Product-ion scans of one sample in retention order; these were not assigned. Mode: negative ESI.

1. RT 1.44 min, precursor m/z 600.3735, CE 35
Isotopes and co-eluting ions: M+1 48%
big peaks (> 40 %) at m/z 554.368 221.194 357.712 79.102.
mid-size peaks (10–40 %) at m/z 102.877 315.359 226.866 78.074.

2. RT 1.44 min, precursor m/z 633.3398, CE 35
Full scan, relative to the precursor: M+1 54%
big peaks (> 40 %) at m/z 309.226 461.116 128.060 77.886.

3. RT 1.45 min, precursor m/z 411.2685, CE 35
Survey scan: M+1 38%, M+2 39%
big peaks (> 40 %) at m/z 174.047 78.918 315.068 155.035.

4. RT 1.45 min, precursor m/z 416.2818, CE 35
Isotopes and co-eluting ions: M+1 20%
big peaks (> 40 %) at m/z 84.009.
mid-size peaks (10–40 %) at m/z 102.008 233.757 94.085 85.884 268.927 208.802 300.785 145.930 245.961.

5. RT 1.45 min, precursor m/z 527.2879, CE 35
big peaks (> 40 %) at m/z 391.233 481.283.
mid-size peaks (10–40 %) at m/z 254.916 322.903 186.929 390.891.
small peaks (≤ 10 %) at m/z 80.040 366.272 284.982 276.727 97.907.

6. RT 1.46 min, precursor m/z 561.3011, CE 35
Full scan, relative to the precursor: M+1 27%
big peaks (> 40 %) at m/z 554.069 330.760 530.111 153.123 515.299 83.001.

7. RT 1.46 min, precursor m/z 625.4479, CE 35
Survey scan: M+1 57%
big peaks (> 40 %) at m/z 236.104 221.154 293.174 315.062.
mid-size peaks (10–40 %) at m/z 447.159 170.134 145.836 216.156 115.844 175.151 79.890 401.748 271.196 284.685.

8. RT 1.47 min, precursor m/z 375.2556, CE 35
big peaks (> 40 %) at m/z 102.956 141.864 139.962 158.853 221.088.
mid-size peaks (10–40 %) at m/z 90.964 102.885.

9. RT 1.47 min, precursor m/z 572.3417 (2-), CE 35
big peaks (> 40 %) at m/z 526.337 173.402 147.311 173.412.
mid-size peaks (10–40 %) at m/z 147.302 480.295 147.321 147.293 147.330 421.585 665.493 240.373 316.586 473.597 173.603 147.250 180.360 147.356 254.961 147.339 181.936 123.468 117.671 147.284 122.311 134.561 146.786 133.938 144.992 111.391 121.002 131.689 127.485 125.329.
small peaks (≤ 10 %) at m/z 108.636 107.990.

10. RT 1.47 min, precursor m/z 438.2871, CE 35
big peaks (> 40 %) at m/z 173.403.
mid-size peaks (10–40 %) at m/z 173.412 131.051 70.418 104.479 189.919.

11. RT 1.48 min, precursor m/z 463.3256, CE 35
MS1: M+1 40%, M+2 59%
big peaks (> 40 %) at m/z 417.316 357.262 463.325 295.981 252.930 422.371 197.960 73.979 68.001.

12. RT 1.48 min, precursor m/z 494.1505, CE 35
big peaks (> 40 %) at m/z 358.095 448.145 316.048 225.999 339.880 331.760 265.960.
mid-size peaks (10–40 %) at m/z 338.990 111.034 79.015 75.965 84.867.

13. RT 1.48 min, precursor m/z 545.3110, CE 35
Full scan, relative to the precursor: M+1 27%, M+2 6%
big peaks (> 40 %) at m/z 499.309 481.298.
mid-size peaks (10–40 %) at m/z 376.239.
small peaks (≤ 10 %) at m/z 463.285 319.364 357.896 342.391 425.242 164.910 282.942.

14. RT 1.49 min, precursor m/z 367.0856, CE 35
big peaks (> 40 %) at m/z 367.086 315.660 248.098 71.105 121.033 73.067.

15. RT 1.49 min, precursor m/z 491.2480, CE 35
big peaks (> 40 %) at m/z 100.933 158.975 115.920.
mid-size peaks (10–40 %) at m/z 331.265 445.352 287.725 468.924 77.055.

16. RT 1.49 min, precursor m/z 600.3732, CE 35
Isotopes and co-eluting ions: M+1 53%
big peaks (> 40 %) at m/z 416.855 480.297 506.836 113.024 126.006 103.849 180.900 233.196 259.835 166.865.

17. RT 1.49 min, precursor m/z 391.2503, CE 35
big peaks (> 40 %) at m/z 186.928 254.916.
mid-size peaks (10–40 %) at m/z 261.194 234.902 317.326 195.168 337.414 146.018.

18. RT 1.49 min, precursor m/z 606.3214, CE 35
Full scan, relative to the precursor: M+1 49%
big peaks (> 40 %) at m/z 298.175 163.857 171.124 161.033 99.923 198.026.

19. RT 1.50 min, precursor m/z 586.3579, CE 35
big peaks (> 40 %) at m/z 540.351 480.294 421.372.
mid-size peaks (10–40 %) at m/z 123.841 311.259 150.116.

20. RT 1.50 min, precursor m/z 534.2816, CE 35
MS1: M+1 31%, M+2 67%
big peaks (> 40 %) at m/z 106.082 244.180 235.966 174.954 250.934 84.925.

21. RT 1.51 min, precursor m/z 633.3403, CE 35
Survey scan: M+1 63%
big peaks (> 40 %) at m/z 431.899 213.103 84.929 206.795 431.989 181.982 423.983 507.887 125.883 393.993.

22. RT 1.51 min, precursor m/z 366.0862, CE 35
big peaks (> 40 %) at m/z 366.087 294.104 350.294 159.835 269.039 182.134.

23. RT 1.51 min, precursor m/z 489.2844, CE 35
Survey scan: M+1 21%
big peaks (> 40 %) at m/z 112.985.
mid-size peaks (10–40 %) at m/z 68.995.
small peaks (≤ 10 %) at m/z 132.155 228.738 129.020 78.061.

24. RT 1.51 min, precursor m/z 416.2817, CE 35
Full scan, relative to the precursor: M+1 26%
big peaks (> 40 %) at m/z 84.009 112.985 364.730 97.077 192.819 190.905 293.161.
mid-size peaks (10–40 %) at m/z 84.045 83.952.

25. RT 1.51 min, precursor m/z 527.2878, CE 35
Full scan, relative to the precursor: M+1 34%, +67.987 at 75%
big peaks (> 40 %) at m/z 391.233 481.281.
mid-size peaks (10–40 %) at m/z 487.413 180.197 180.134 355.205 84.998 522.925 72.074.

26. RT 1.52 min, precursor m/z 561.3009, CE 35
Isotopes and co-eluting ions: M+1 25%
big peaks (> 40 %) at m/z 112.985.
mid-size peaks (10–40 %) at m/z 411.369 213.252 545.136 85.064 160.144 86.901 149.033.
small peaks (≤ 10 %) at m/z 152.817.

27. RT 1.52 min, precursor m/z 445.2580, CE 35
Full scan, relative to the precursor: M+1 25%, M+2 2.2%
big peaks (> 40 %) at m/z 112.985.
mid-size peaks (10–40 %) at m/z 68.995.

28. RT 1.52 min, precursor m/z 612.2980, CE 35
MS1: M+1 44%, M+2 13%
big peaks (> 40 %) at m/z 112.985.
small peaks (≤ 10 %) at m/z 342.969 354.843 353.917 331.249 229.256 536.585 203.208 402.445 111.149 81.065.

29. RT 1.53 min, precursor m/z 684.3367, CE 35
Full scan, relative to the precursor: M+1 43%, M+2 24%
big peaks (> 40 %) at m/z 112.985.
small peaks (≤ 10 %) at m/z 665.935 85.991 246.011 397.292 111.991 281.082 87.097 238.029 266.031.

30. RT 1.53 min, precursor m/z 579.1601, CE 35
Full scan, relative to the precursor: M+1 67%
big peaks (> 40 %) at m/z 112.985.
mid-size peaks (10–40 %) at m/z 543.575 413.693 252.228 109.915 90.909 103.907.

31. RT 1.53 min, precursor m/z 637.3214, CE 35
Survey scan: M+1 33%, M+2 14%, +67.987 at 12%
big peaks (> 40 %) at m/z 112.985.
mid-size peaks (10–40 %) at m/z 104.066 587.424.
small peaks (≤ 10 %) at m/z 325.385 77.080 309.940 516.310 78.931.

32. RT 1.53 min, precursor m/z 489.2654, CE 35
big peaks (> 40 %) at m/z 112.985.
mid-size peaks (10–40 %) at m/z 68.995.
small peaks (≤ 10 %) at m/z 353.392 461.037.

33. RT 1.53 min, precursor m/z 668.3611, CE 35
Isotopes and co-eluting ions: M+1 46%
big peaks (> 40 %) at m/z 112.985.
mid-size peaks (10–40 %) at m/z 410.377 658.019 166.795 502.920 269.858 93.987 428.662.

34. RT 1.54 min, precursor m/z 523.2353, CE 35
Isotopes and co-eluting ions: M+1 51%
big peaks (> 40 %) at m/z 112.985.
mid-size peaks (10–40 %) at m/z 276.185 460.952 357.139 75.999 182.203.

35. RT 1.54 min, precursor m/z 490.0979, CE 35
big peaks (> 40 %) at m/z 112.985 68.995.
small peaks (≤ 10 %) at m/z 384.272 378.419 233.098 113.989.

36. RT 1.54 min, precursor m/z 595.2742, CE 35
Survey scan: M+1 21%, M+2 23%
big peaks (> 40 %) at m/z 112.985.
mid-size peaks (10–40 %) at m/z 287.797 577.805 83.040.

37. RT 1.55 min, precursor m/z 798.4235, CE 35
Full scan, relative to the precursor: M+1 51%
big peaks (> 40 %) at m/z 112.985.
mid-size peaks (10–40 %) at m/z 187.058 166.863 108.040 119.120 93.056.

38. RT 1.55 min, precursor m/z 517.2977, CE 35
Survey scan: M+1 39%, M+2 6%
big peaks (> 40 %) at m/z 112.985.
small peaks (≤ 10 %) at m/z 113.988 243.215 245.152 463.394 208.146 235.979 379.849 233.122 110.951 456.925 387.369 152.184 191.067.

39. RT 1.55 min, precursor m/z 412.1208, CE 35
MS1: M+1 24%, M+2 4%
big peaks (> 40 %) at m/z 112.985 68.995.

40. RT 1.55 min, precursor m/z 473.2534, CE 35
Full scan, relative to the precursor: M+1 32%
big peaks (> 40 %) at m/z 112.985.
mid-size peaks (10–40 %) at m/z 68.995.
small peaks (≤ 10 %) at m/z 434.209 256.826 199.169 161.951 135.104 95.879.

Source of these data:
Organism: Homo sapiens
MS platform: Obitrap ID-X Tribrid
Method: HILIC, negative ESI, metabolomics
Time: 2-10 days (fresh, pre-placement)
Decomposition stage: Fresh
Clinical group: deceased body donor
Material: tibial bone
Project: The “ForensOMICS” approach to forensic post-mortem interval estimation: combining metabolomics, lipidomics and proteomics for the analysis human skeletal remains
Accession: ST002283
